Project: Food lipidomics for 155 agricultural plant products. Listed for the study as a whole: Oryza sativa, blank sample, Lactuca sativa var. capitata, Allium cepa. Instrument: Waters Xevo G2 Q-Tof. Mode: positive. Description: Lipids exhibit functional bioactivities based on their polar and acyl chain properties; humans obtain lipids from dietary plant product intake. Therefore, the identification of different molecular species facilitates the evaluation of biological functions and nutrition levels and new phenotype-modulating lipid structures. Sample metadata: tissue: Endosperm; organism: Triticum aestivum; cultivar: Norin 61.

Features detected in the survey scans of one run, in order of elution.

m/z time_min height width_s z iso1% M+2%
255.1592 3.20 1.0e3 4 - - -
141.0913 3.20 9.5e2 3 - - -
209.0823 3.20 9.1e2 7 - - -
123.0794 3.20 8.9e2 17 - - -
119.0906 3.20 8.6e2 15 - - -
115.0752 3.20 7.9e2 11 - - -
135.1021 3.20 7.4e2 4 - - -
211.0964 3.20 7.2e2 10 - - -
165.0901 3.20 5.8e2 7 - - -
430.2367 3.21 1.3e3 4 - - -
183.1039 3.21 1.2e3 3 - - -
441.3338 3.21 8.9e2 5 - - -
228.1299 3.21 7.1e2 6 - - -
478.3556 3.22 1.2e3 9 - - -
229.1467 3.22 9.6e2 7 - - -
524.3906 3.22 9.6e2 11 - - -
311.2979 3.22 9.0e2 6 - - -
113.1331 3.22 7.6e2 5 - - -
274.1634 3.22 7.2e2 17 - - -
141.0894 3.24 1.1e3 4 - - -
621.4349 3.24 9.6e2 4 - - -
430.2429 3.24 9.5e2 4 - - -
211.1010 3.24 6.7e2 15 - - -
127.0764 3.25 5.9e2 3 - - -
428.3536 3.26 1.5e3 4 - - -
228.1959 3.26 1.4e3 9 - - -
182.1911 3.26 7.1e2 9 - - -
261.1551 3.27 7.5e2 5 - - -
524.3839 3.27 6.5e2 4 - - -
103.1126 3.28 6.8e2 4 - - -
139.0431 3.30 9.9e2 2 - - -
217.1038 3.30 9.1e2 4 - - -
239.1251 3.30 9.1e2 5 - - -
414.2760 3.30 7.2e2 4 - - -
269.1405 3.31 8.1e2 11 - - -
391.2312 3.31 6.9e2 5 - - -
269.1752 3.31 6.1e2 7 - - -
251.1844 3.32 1.4e3 15 - - -
255.1616 3.32 9.0e2 7 - - -
950.6481 3.32 7.4e2 3 - - -
